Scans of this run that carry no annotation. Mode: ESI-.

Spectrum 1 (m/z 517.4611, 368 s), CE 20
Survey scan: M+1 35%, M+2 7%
517.455 (29)
508.430 (6)
476.454 (12)
475.459 (32)
474.477 (32)
474.456 (13)
473.724 (4)
473.473 (100)
469.335 (5)
449.456 (2)

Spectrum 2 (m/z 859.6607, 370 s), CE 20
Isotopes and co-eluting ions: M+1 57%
859.652 (100)
813.697 (40)
793.380 (100)
661.373 (56)
556.814 (39)
537.172 (56)
467.153 (44)
255.240 (61)

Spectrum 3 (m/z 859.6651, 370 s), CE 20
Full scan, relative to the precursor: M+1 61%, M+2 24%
859.658 (100)
799.628 (18)
255.233 (27)

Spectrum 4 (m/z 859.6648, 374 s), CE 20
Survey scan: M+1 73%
859.659 (100)
826.334 (14)
791.419 (12)
772.622 (16)
768.664 (12)
340.033 (10)
279.220 (22)
191.129 (10)
133.924 (10)

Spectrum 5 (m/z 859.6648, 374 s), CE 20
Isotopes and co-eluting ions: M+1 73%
859.674 (56)
471.876 (100)
255.243 (27)
122.935 (38)
106.049 (32)

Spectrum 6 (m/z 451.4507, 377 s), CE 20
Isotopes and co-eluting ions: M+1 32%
451.447 (100)
280.315 (2)
276.820 (3)
265.955 (2)
170.949 (2)
103.942 (3)

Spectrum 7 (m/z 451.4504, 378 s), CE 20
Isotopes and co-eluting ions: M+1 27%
451.456 (100)
433.437 (2)
411.057 (1)
306.234 (1)
126.905 (1)
123.971 (1)
106.028 (1)

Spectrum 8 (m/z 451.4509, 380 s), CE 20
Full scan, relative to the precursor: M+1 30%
451.450 (100)
369.357 (2)

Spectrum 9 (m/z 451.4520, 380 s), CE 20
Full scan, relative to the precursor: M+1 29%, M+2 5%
451.456 (100)
443.697 (1)
433.438 (2)
253.210 (1)

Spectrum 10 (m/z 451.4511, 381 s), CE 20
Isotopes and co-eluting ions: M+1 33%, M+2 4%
349.872 (58)
330.909 (76)
104.094 (100)

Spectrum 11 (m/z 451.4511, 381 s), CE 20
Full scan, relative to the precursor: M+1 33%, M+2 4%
451.458 (100)
414.413 (2)
373.821 (2)
172.118 (4)

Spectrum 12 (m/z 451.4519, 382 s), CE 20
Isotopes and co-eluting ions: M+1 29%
451.447 (100)
289.084 (2)
252.904 (2)
172.114 (4)

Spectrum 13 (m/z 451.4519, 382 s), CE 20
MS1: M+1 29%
451.456 (100)
178.843 (3)
152.983 (4)
117.848 (2)
117.053 (7)

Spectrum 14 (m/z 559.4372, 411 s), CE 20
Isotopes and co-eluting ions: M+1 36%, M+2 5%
559.431 (100)
557.441 (4)
557.408 (16)
542.444 (1)
515.493 (4)
515.445 (1)
490.443 (1)
489.455 (1)
488.472 (1)
487.450 (5)
474.447 (1)
469.427 (1)
453.451 (2)
447.422 (8)
445.439 (3)
421.430 (1)
406.408 (1)
192.003 (1)
179.018 (2)
179.003 (5)
178.990 (1)
162.031 (1)

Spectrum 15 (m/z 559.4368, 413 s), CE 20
559.442 (100)
557.438 (7)
557.412 (6)
542.008 (3)
539.377 (3)
532.446 (6)
515.461 (2)
515.429 (1)
515.394 (1)
514.428 (2)
448.426 (2)
447.462 (4)
447.426 (12)
445.445 (2)
376.207 (1)
200.055 (5)
178.997 (1)
153.025 (3)
151.009 (2)
149.026 (2)
137.002 (3)
119.869 (3)

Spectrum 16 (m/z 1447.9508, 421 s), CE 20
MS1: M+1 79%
1447.958 (100)
1404.178 (1)
1317.096 (1)
1249.004 (1)
831.444 (1)
752.519 (1)
752.478 (1)
751.490 (3)
697.499 (1)
696.474 (11)
695.459 (43)
433.231 (6)
417.242 (3)
416.215 (6)
415.232 (7)
415.208 (5)
279.231 (4)
153.005 (1)
152.994 (1)

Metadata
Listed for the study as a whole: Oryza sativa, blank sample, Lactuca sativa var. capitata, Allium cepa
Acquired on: Waters Xevo G2 Q-Tof
This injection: organism: Glehnia littoralis; tissue: flower bud, flower
Study: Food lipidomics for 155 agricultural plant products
